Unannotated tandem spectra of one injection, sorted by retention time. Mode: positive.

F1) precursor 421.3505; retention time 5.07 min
m/z	Intensity
239.1463	999
421.3563	764
133.0818	609
89.0548	516
177.1101	245
240.1493	133
151.0969	118
113.1283	109
419.2755	67
134.0886	65
127.1446	61
355.2837	54
99.1151	52
271.2560	50

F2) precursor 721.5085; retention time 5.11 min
m/z	Intensity
721.5071	999
719.4429	17
718.4485	15
719.3723	15
719.0637	14
413.2137	13
337.1035	13
658.0607	12
717.5824	12
718.7819	11
396.2806	10
718.5582	10
719.4979	10
184.0714	10

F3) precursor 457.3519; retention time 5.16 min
m/z	Intensity
457.3507	999
411.3579	114
412.3704	38
81.0682	32
189.1643	29
195.1421	29
455.3475	28
455.2562	23
139.1082	22
121.1036	20
139.0805	20
191.1760	20
253.1020	20
138.1302	16

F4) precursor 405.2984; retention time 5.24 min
m/z	Intensity
405.3008	999
367.1862	163
337.1109	118
191.0266	103
383.2747	86
161.1358	77
333.2788	77
163.0759	65
337.1960	65
385.2080	62
153.0870	56
345.1970	47

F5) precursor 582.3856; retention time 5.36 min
m/z	Intensity
582.3821	999
580.3892	167
225.0321	153
199.0181	110
207.1168	110
238.1796	110
501.3847	103
185.1160	100
543.2896	100
579.3801	100
120.0875	92
267.1657	92
559.2774	89
565.3810	89

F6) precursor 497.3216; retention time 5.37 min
m/z	Intensity
155.0077	999
229.0488	933
381.2780	312
495.3551	292
497.3267	232
365.1962	206
245.1340	126
173.0190	113
85.0965	106
81.0640	100
494.8016	93
295.0349	86
337.1953	86
89.0519	80

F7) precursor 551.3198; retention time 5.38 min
m/z	Intensity
551.3184	999
549.3071	83
549.3763	57
131.0661	37
267.0593	36
548.4026	36
462.1015	29
198.9619	27
547.3435	27
394.1883	26
195.1497	25
455.3515	25
82.9392	24
323.1570	24

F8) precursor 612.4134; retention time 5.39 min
m/z	Intensity
612.4127	999
411.3634	161
609.3240	95
609.3477	92
447.3762	71
542.3126	70
295.1150	68
601.9202	66
412.3665	61
240.1663	58
609.4120	56
365.2035	54
393.3459	53
163.0570	51

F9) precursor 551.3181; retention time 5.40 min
m/z	Intensity
551.3188	999
549.3148	102
477.2434	56
382.9744	40
131.0686	35
549.2299	34
355.0691	30
208.9131	28
495.2645	25
510.0489	25
488.3228	24
515.2326	24
529.8600	24
199.0851	23

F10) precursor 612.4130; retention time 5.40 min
m/z	Intensity
612.4136	999
609.4885	78
609.3318	74
610.4033	70
393.3438	53
529.3350	53
279.2316	45
252.1338	44
568.9252	43
601.4370	38
475.4366	36
610.8514	36
209.0840	35
609.3779	35

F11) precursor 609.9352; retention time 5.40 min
m/z	Intensity
607.4406	999
291.2014	829
607.4009	697
79.0508	679
187.1253	660
244.1796	584
594.7682	528
186.1199	509
506.2455	490
337.1023	453
394.1905	453
493.3544	453
601.4169	453
605.5322	453

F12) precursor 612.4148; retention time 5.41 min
m/z	Intensity
612.4149	999
117.0896	89
609.3882	40
610.4229	32
233.1735	29
609.4501	24
133.0910	22
377.2234	19
297.0005	19
429.4013	18
493.3823	18
608.3987	18
537.3367	17
599.3096	17

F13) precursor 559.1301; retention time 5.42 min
m/z	Intensity
559.1328	999
373.0955	74
371.1069	51
557.3649	48
267.1568	40
374.1020	40
223.0580	37
557.3013	37
285.0194	35
196.8707	31
356.0688	29
311.0266	27
345.2356	27
182.0881	26

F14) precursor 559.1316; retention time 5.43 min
m/z	Intensity
559.1306	999
557.3913	38
223.0633	37
357.0668	31
371.0956	27
281.0434	26
557.3091	22
374.1031	20
337.0788	20
375.0993	20
275.0901	17
261.1401	16
124.9920	16
186.1225	15

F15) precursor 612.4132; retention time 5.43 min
m/z	Intensity
612.4150	999
610.3588	71
253.0924	44
83.0796	42
610.4384	42
371.0980	41
571.2460	37
547.3447	36
609.4911	36
215.1301	34
609.4579	33
487.1510	31
244.1696	30
335.9265	28

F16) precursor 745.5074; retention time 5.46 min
m/z	Intensity
745.5043	999
743.4861	47
742.4847	37
742.5400	36
743.4182	36
337.0996	35
742.4293	30
395.3280	29
411.1053	29
263.0191	27
463.2426	27
627.4522	27
712.4727	27
743.9669	27

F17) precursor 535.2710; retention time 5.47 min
m/z	Intensity
535.2694	999
475.2952	24
447.2157	21
435.2527	20
448.2263	19
507.2766	18
419.2258	15
434.2426	15
461.2342	14
533.3759	14
494.3241	11
393.2027	11
145.0842	11
532.3418	11

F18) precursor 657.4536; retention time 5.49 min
m/z	Intensity
657.4548	999
655.4769	38
343.1852	34
655.4128	33
557.3928	32
137.1032	30
654.4475	30
335.0242	28
341.1306	28
503.2977	28
616.3730	28
651.7519	28
277.1005	26
337.1053	26

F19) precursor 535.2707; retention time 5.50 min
m/z	Intensity
535.2707	999
497.2804	23
475.2967	21
447.2183	21
507.2735	18
435.2505	16
363.1752	15
419.2292	13
533.3553	12
509.2961	12
508.2815	11
461.2296	9
433.1975	8
448.2208	8

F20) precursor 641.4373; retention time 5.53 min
m/z	Intensity
641.4340	999
639.4579	72
186.1216	56
146.1084	53
175.1315	34
311.3031	33
235.1662	29
638.5995	29
453.3568	28
639.6186	27
596.6510	26
639.8647	25
186.0937	24
337.1134	24

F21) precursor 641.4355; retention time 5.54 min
m/z	Intensity
641.4343	999
81.0269	36
186.1226	31
445.2808	28
531.3459	27
638.9561	27
79.0607	26
251.1874	25
639.4374	23
277.0941	22
630.9595	21
215.1392	20
181.0947	19
244.1589	19

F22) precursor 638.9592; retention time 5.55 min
m/z	Intensity
637.4115	999
630.9471	525
135.1101	512
186.1281	500
635.2876	448
409.7677	435
580.3162	435
635.4255	435
169.1318	410
636.5077	410
503.2365	397
637.3514	397
292.2109	384
326.2112	384

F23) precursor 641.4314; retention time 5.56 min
m/z	Intensity
641.4362	999
638.6129	51
99.0781	44
638.9301	38
568.4202	33
337.1038	29
117.0982	27
244.1792	27
233.1723	27
262.1944	27
611.9350	27
637.9453	27
302.7106	25
353.1458	25

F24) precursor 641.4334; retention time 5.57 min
m/z	Intensity
641.4354	999
215.1523	87
137.1011	70
99.0739	61
391.3038	60
639.4432	57
115.0722	56
267.8608	54
639.4876	54
487.3184	53
337.0977	42
108.0802	41
621.4268	41
133.0836	39

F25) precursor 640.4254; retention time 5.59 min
m/z	Intensity
640.4266	999
283.2618	126
637.4496	120
164.1069	117
481.0260	105
637.9497	102
469.3772	99
311.0085	96
149.0574	93
247.1640	93
337.1091	90
248.1329	81
541.3828	81
191.0666	78

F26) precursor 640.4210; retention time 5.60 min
m/z	Intensity
640.4205	999
115.0735	236
89.0587	144
156.0872	118
121.0113	115
365.1254	115
415.2437	115
521.4541	115
219.1723	105
188.1295	102
273.6955	102
637.5142	96
301.2007	93
561.3272	93

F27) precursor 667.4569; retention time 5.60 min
m/z	Intensity
665.4426	999
664.4583	336
663.4680	227
643.5884	203
215.1542	183
337.0924	183
225.1001	168
157.1240	163
101.0955	158
174.0710	153
391.3200	153
610.3495	153
664.4958	153
392.3134	148

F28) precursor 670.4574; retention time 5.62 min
m/z	Intensity
670.4579	999
667.7925	716
668.1161	480
667.4479	388
667.5055	337
668.5159	257
668.4617	154
369.1264	131
667.1193	114
659.9626	105
259.1352	71
667.6585	69
662.4353	62
261.1149	60

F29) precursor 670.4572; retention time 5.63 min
m/z	Intensity
670.4547	999
667.4587	336
667.7815	305
668.4665	239
668.1330	199
668.5141	176
667.5717	67
233.1827	62
644.5807	59
667.3619	59
664.0103	52
504.9131	50
512.8942	49
543.2372	49

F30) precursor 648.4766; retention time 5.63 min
m/z	Intensity
337.1057	999
175.1324	253
117.0864	220
233.1819	119
87.0393	105
108.0827	101
338.1101	99
166.1281	88
291.2040	58
115.0714	50
349.2639	48
137.1033	46
234.1723	42
176.1363	36

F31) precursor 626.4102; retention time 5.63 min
m/z	Intensity
623.0318	999
624.0340	295
626.4095	115
622.0266	99
623.4889	64
541.0078	33

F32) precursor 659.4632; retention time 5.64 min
m/z	Intensity
186.1207	999
244.1652	460
117.0868	448
215.1469	319
302.2080	296
313.1972	292
157.0995	273
81.0273	253
175.1298	247
233.1776	240
409.2669	236
438.2803	206
247.8346	201
496.3313	195

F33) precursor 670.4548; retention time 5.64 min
m/z	Intensity
670.4570	999
668.1183	269
667.7899	264
667.4542	99
668.4682	95
668.5081	55
175.1270	54
291.2221	50
186.1220	49
667.5022	48
668.7889	42
331.7398	41
667.1287	41
644.6750	34

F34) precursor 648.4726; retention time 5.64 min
m/z	Intensity
337.1050	999
117.0882	536
233.1738	242
137.1042	217
175.1308	198
108.0831	189
166.1242	140
204.1560	108
338.1110	101
115.0735	100
262.1955	92
645.4993	82
291.2194	78
157.1182	77

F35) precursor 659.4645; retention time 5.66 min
m/z	Intensity
215.1451	999
186.1226	963
244.1646	741
157.1018	611
233.1736	566
175.1289	539
117.0858	477
389.2541	385
273.1874	332
563.3726	332
81.0260	329
101.0925	317
418.2916	302
447.2955	252

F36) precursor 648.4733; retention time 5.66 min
m/z	Intensity
337.1049	999
175.1311	436
117.0874	396
338.1113	225
108.0827	212
233.1749	192
195.1484	184
137.1034	175
204.1537	142
99.0769	125
291.2147	102
87.0410	84
101.0930	79
157.1180	76

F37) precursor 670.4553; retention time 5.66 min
m/z	Intensity
670.4556	999
667.4529	255
667.7922	135
668.1195	87
668.4590	74
667.5090	58
668.7904	43
546.4537	32
667.4000	23
512.4246	21
661.6008	20
108.0845	20
359.3214	20
505.3306	20

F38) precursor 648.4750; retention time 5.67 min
m/z	Intensity
337.1039	999
175.1330	457
117.0885	439
233.1743	375
115.0717	173
108.0828	172
204.1505	167
291.2165	166
157.1203	141
137.1026	136
166.1270	116
99.0770	102
338.1088	97
101.0943	94

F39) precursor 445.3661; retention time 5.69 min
m/z	Intensity
445.3726	999
443.3344	466
427.3571	398
287.2047	221
379.3376	187
428.3682	156
425.3389	139
197.1348	133
313.2911	133
219.1519	126
157.1004	122
302.2859	122
135.1149	119
274.9616	116

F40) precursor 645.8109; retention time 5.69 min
m/z	Intensity
117.0880	999
233.1718	537
108.0836	525
643.4575	509
204.1548	478
137.1047	456
175.1259	437
115.0722	424
337.1039	390
166.1263	327
643.5772	305
157.1227	217
231.1553	210
224.1640	201

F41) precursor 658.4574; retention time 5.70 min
m/z	Intensity
185.1134	999
175.1305	644
273.1858	592
447.2935	567
117.0890	542
157.1007	539
115.0713	481
215.1451	478
244.1624	466
186.1189	462
302.2026	398
247.8257	392
267.1761	349
389.2463	342

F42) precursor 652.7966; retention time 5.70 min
m/z	Intensity
337.1043	999
338.1069	208
117.0890	145
108.0831	121
339.1140	82
175.1340	82
233.1770	60
447.2911	53
166.1261	52
505.3396	46
389.2511	41
99.0755	39
137.1052	39
186.1226	32

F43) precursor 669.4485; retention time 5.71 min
m/z	Intensity
667.4536	999
667.7913	698
669.4395	516
666.4371	178
666.4899	85
273.1830	78
667.0596	75
186.1220	67
642.4506	63
117.0841	61
665.4886	58
644.5998	57
667.5706	54
667.6971	54

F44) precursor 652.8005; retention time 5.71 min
m/z	Intensity
337.1036	999
338.1084	180
117.0903	102
108.0828	99
195.1482	75
166.1245	67
224.1664	62
447.3022	62
563.3740	60
233.1705	56
175.1279	50
215.1434	50
505.3290	44
87.0389	37

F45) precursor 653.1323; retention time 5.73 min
m/z	Intensity
337.1037	999
338.1086	106
166.1262	94
233.1721	80
137.1070	64
117.0879	60
186.1241	57
195.1470	51
447.2929	51
157.1245	42
505.3388	41
115.0730	39
339.1103	39
108.0816	37

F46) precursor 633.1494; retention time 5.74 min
m/z	Intensity
633.1475	999
373.1002	74
630.3817	70
372.1018	62
630.8831	49
108.0815	45
631.4262	37
233.1684	34
357.0651	34
631.4758	31
117.0850	31
225.0592	28
87.0402	24
223.0630	24

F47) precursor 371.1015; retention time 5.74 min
m/z	Intensity
355.0689	999
266.9973	438
285.0134	346
356.0756	202
286.0020	147
287.0018	121
125.1284	111
221.1543	108
305.0272	104
371.0986	104
301.0632	101
220.8540	98
325.9953	95
349.3170	91

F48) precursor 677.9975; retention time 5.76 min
m/z	Intensity
365.1340	999
175.1312	389
337.1043	333
117.0867	232
233.1741	226
262.1956	218
366.1400	192
674.9088	155
338.1068	143
674.4028	142
108.0814	140
195.1456	100
99.0795	97
115.0766	76

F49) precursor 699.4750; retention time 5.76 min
m/z	Intensity
699.4784	999
85.0981	62
337.1028	49
697.4054	44
697.4765	44
696.4327	43
696.3948	42
697.9276	40
273.2008	38
302.2220	34
230.0961	32
389.2606	32
557.4155	32
621.6889	32

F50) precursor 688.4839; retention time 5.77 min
m/z	Intensity
186.1226	999
117.0879	745
215.1428	676
244.1671	644
175.1297	615
302.2062	469
81.0248	434
505.3286	400
621.4129	361
233.1735	352
685.4368	276
447.2891	216
679.4625	209
99.0789	206

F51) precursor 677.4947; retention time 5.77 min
m/z	Intensity
365.1386	999
175.1312	657
117.0880	648
233.1754	609
337.1106	356
137.1031	322
204.1519	295
674.4163	241
157.1223	209
166.1267	188
262.1967	161
291.2215	148
366.1387	124
674.9075	124

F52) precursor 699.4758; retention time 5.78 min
m/z	Intensity
699.4778	999
697.5208	30
697.3431	29
697.4258	24
696.9996	21
337.0971	21
697.9120	20
264.1807	18
665.5953	18
124.9995	15
640.4230	15
117.0883	15
157.0993	15
175.1357	15

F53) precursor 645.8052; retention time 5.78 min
m/z	Intensity
117.0872	999
175.1313	776
108.0837	467
337.1066	461
643.4825	451
166.1266	353
643.4507	331
643.5720	250
137.1042	226
483.3503	226
118.0910	207
87.0399	204
204.1536	204
349.2596	204

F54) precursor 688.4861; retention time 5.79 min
m/z	Intensity
117.0872	999
186.1228	960
175.1311	608
244.1612	520
215.1431	475
505.3322	465
447.2936	452
389.2455	387
302.2049	364
157.1006	332
99.0774	329
679.4630	309
685.4351	293
621.4130	283

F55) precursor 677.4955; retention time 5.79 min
m/z	Intensity
365.1363	999
175.1326	755
233.1735	592
117.0868	584
137.1037	457
337.1056	418
166.1241	386
108.0816	373
204.1523	348
291.2142	299
367.2658	252
115.0712	208
195.1497	185
262.1957	166

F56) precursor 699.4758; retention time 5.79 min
m/z	Intensity
699.4765	999
696.9340	42
697.5006	41
697.4213	31
175.1308	27
273.1777	22
337.1042	16
679.4561	16
447.2822	15
648.9589	15
697.3360	15
696.4430	14
215.1440	13
619.3604	13

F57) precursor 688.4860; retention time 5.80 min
m/z	Intensity
215.1454	999
186.1236	848
273.1876	754
117.0863	655
244.1664	557
302.2064	546
505.3336	539
175.1307	458
99.0766	408
679.4681	386
233.1719	319
688.4875	304
115.0711	292
235.1540	280

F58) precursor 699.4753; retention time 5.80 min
m/z	Intensity
699.4742	999
697.4998	43
697.4529	27
273.1880	24
688.9858	22
696.9678	22
688.4744	21
360.2459	21
696.4117	21
696.9272	21
331.2240	20
648.4169	19
680.4306	19
370.3074	16

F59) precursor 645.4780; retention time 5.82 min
m/z	Intensity
117.0880	999
175.1313	881
108.0826	547
233.1769	494
137.1039	448
204.1537	272
643.4777	272
99.0769	254
643.5867	254
87.0416	212
157.1187	212
115.0755	175
291.2171	166
101.0906	143

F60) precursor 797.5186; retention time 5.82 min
m/z	Intensity
797.5137	999
489.3434	73
445.3216	62
528.2430	57
795.5406	52
776.5311	51
455.1659	41
795.0150	39
485.1351	35
336.2215	32
367.1254	32
204.1548	31
793.7886	31
217.0996	30

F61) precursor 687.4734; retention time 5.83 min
m/z	Intensity
684.4587	999
685.4528	618
684.9521	589
215.1467	474
186.1210	471
185.1130	439
117.0864	394
687.4727	375
175.1340	340
273.1866	275
115.0723	259
447.2930	237
156.0928	227
679.4692	224

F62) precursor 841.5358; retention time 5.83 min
m/z	Intensity
841.5415	999
445.3200	90
489.3433	84
412.1336	51
820.5720	41
490.3413	39
519.8407	39
837.2559	39
120.0229	37
276.1563	36
396.1048	35
695.0651	35
755.9856	35
837.0908	34

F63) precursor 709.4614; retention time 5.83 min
m/z	Intensity
709.4594	999
365.1321	192
707.3973	98
117.0866	94
707.1508	93
707.4331	93
445.3084	90
707.4880	84
323.0845	72
367.1239	68
525.4151	67
401.2832	65
366.1497	60
525.9196	59

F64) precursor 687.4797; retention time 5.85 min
m/z	Intensity
684.9519	999
684.4545	688
685.4441	568
117.0875	414
185.1122	408
115.0711	391
214.1352	391
685.5040	314
301.1976	224
215.1440	217
685.6357	217
233.1710	214
99.0732	194
272.1815	194

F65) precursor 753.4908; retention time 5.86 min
m/z	Intensity
753.4878	999
401.2872	115
445.3066	96
367.1036	60
489.3440	60
751.5157	56
157.1285	51
157.1082	48
309.1994	41
734.5253	39
685.4036	37
695.5239	35
219.0701	34
337.0944	34

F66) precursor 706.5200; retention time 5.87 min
m/z	Intensity
365.1363	999
117.0885	649
175.1286	476
233.1710	460
204.1513	350
401.2908	261
292.2331	249
166.1240	215
108.0831	207
703.9595	194
323.0817	190
115.0713	173
703.4263	173
301.0832	152

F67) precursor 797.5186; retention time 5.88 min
m/z	Intensity
797.5137	999
445.3122	159
367.1120	83
323.0836	76
795.5484	51
337.0923	50
794.5703	45
311.8935	43
322.1730	43
629.2483	41
113.0675	40
215.1414	40
446.3353	40
552.3118	40

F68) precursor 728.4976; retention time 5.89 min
m/z	Intensity
728.4985	999
337.1073	283
117.0895	82
338.1062	71
726.5267	55
108.0833	51
725.5447	47
157.1187	39
456.8542	29
317.8844	27
724.9674	26
235.1603	25
725.4559	25
726.7263	25

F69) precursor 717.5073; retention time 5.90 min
m/z	Intensity
215.1429	999
186.1225	522
273.1856	465
117.0875	447
244.1635	362
175.1331	337
233.1725	300
679.4655	277
81.0294	250
331.2265	245
447.2904	240
157.1172	212
302.2054	212
505.3404	212

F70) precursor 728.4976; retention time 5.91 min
m/z	Intensity
728.4967	999
337.1001	103
117.0859	51
717.5090	48
115.0711	40
233.1740	35
273.1849	35
668.1179	32
725.5100	32
418.2988	25
251.1864	25
726.5189	24
679.4490	23
726.5478	23

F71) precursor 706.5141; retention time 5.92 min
m/z	Intensity
233.1745	999
175.1317	630
117.0890	544
137.1033	463
291.2171	443
108.0828	437
195.1478	423
365.1377	376
157.1202	338
101.0938	331
262.1965	295
425.3077	266
166.1220	252
337.1038	243

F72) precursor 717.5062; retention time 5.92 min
m/z	Intensity
186.1220	999
117.0859	804
215.1440	623
244.1614	613
302.2043	583
175.1333	485
273.1873	403
447.2936	400
505.3336	378
313.1996	366
233.1719	329
563.3720	324
389.2555	311
157.1010	287

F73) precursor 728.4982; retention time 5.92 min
m/z	Intensity
728.4967	999
186.1183	40
175.1334	32
337.1050	24
726.0189	23
233.1742	21
725.4622	21
244.1680	19
264.1828	18
726.4538	18
615.9543	15
721.0388	15
564.3806	14
725.0134	14

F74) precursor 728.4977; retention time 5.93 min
m/z	Intensity
728.4963	999
166.1283	35
726.5164	22
686.4595	20
233.1664	20
313.1938	19
718.0040	19
725.5329	18
138.1162	16
339.3191	15
99.0758	14
349.2739	14
456.3125	14
505.3444	14

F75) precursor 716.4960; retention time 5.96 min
m/z	Intensity
713.4706	999
186.1211	622
713.9774	615
244.1649	559
215.1436	352
714.4780	268
117.0881	246
505.3327	234
713.5361	234
185.1162	219
175.1318	217
272.1764	217
101.0916	214
447.2924	204

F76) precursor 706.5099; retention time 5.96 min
m/z	Intensity
175.1316	999
117.0881	829
233.1758	707
137.1060	603
365.1355	570
108.0823	504
291.2139	468
204.1469	445
157.1210	413
195.1492	377
166.1281	337
262.1938	321
101.0920	314
115.0724	305

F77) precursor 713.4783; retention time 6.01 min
m/z	Intensity
710.4644	999
713.4753	634
711.4765	422
709.4603	281
709.4086	155
324.0858	106
414.2981	99
402.2996	94
323.0851	91
622.4620	84
445.3161	76
482.9438	76
87.0300	74
337.1023	74

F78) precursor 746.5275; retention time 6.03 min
m/z	Intensity
244.1655	999
186.1233	897
215.1440	599
117.0878	580
273.1851	536
744.8365	453
175.1304	448
233.1709	366
621.4183	356
302.2062	334
679.4571	280
81.0257	263
115.0715	261
505.3257	249

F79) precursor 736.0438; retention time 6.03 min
m/z	Intensity
233.1748	999
262.1953	723
175.1282	717
204.1518	680
291.2216	448
108.0824	441
137.1032	428
117.0867	405
157.1184	325
166.1247	312
115.0723	285
234.1765	252
483.3430	199
176.1388	173

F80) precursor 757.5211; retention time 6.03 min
m/z	Intensity
757.5193	999
754.4941	172
753.4786	92
755.4808	52
323.0879	34
446.3169	28
533.3704	27
215.1449	26
750.1241	25
175.1297	24
233.1792	24
186.1307	23
203.1151	23
344.8976	23

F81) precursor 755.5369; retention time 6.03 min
m/z	Intensity
753.4877	999
365.1342	106
753.5530	87
117.0889	78
323.0873	77
744.5534	73
753.3674	66
505.3365	63
563.3830	61
200.1214	56
598.3730	54
181.1516	51
140.0691	49
387.2396	49

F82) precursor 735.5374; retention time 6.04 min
m/z	Intensity
117.0884	999
204.1540	900
175.1312	823
233.1768	749
291.2182	626
137.1040	552
115.0735	506
166.1243	484
262.1959	459
108.0819	357
157.1202	348
291.7186	237
159.1354	236
99.0758	227

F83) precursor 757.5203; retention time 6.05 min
m/z	Intensity
757.5176	999
754.4968	93
753.4857	90
755.5396	53
563.3821	34
233.1773	29
447.2931	28
755.4698	27
445.3163	25
245.1732	22
619.3974	21
679.7496	21
720.9466	21
717.3847	20

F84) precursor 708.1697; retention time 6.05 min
m/z	Intensity
708.1664	999
365.1378	296
401.2854	69
704.4880	67
706.4304	63
357.0657	60
374.1035	58
625.1317	58
554.4213	56
672.5731	56
207.1285	53
233.1769	49
355.0721	49
358.0641	48

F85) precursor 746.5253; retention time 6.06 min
m/z	Intensity
244.1655	999
186.1226	992
215.1434	970
273.1848	774
175.1315	563
302.2064	541
505.3392	499
214.1351	458
117.0864	446
447.2934	370
389.2566	345
331.2311	320
563.3720	309
235.1583	292

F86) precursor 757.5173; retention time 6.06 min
m/z	Intensity
757.5169	999
754.4944	79
755.5403	57
337.1053	46
755.0428	46
737.5108	29
755.4930	25
87.0405	22
753.4932	22
117.0892	22
621.4316	21
302.2111	20
447.3011	18
563.3745	16

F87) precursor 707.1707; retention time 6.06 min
m/z	Intensity
707.1682	999
365.1341	226
373.0959	108
355.0674	97
431.0876	81
356.0679	75
357.0675	72
687.4733	65
297.0825	64
299.0557	61
361.0221	60
281.0584	56
223.0613	55
366.1327	51

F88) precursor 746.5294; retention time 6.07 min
m/z	Intensity
215.1440	999
244.1654	770
273.1875	506
186.1220	485
214.1374	333
302.2076	301
185.1135	274
117.0878	264
175.1307	248
389.2579	248
233.1761	236
447.2890	221
505.3286	209
679.4689	209

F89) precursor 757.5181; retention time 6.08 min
m/z	Intensity
757.5195	999
754.4925	88
755.5356	44
273.1861	42
677.4478	22
186.1270	18
302.2499	18
215.1553	17
753.4954	15
754.5632	14
175.1306	14
754.4275	14
756.0106	13
331.2314	12

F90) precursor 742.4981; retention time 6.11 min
m/z	Intensity
742.4951	999
186.1257	360
215.1452	298
389.2365	275
117.0886	229
563.3802	223
273.2015	213
429.3773	213
175.1314	161
686.7870	161
157.1058	154
738.5314	147
621.4169	141
445.2743	131

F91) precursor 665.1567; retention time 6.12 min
m/z	Intensity
663.4575	999
662.4612	787
117.0874	755
233.1743	708
99.0776	450
166.1272	417
175.1322	357
195.1484	357
157.1247	338
357.2641	304
87.0394	285
551.3463	258
286.8543	251
627.3837	251

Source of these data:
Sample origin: Homo sapiens
Acquired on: maXis
Clinical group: healthy
Material: feces
Dataset: DrugMetabolism
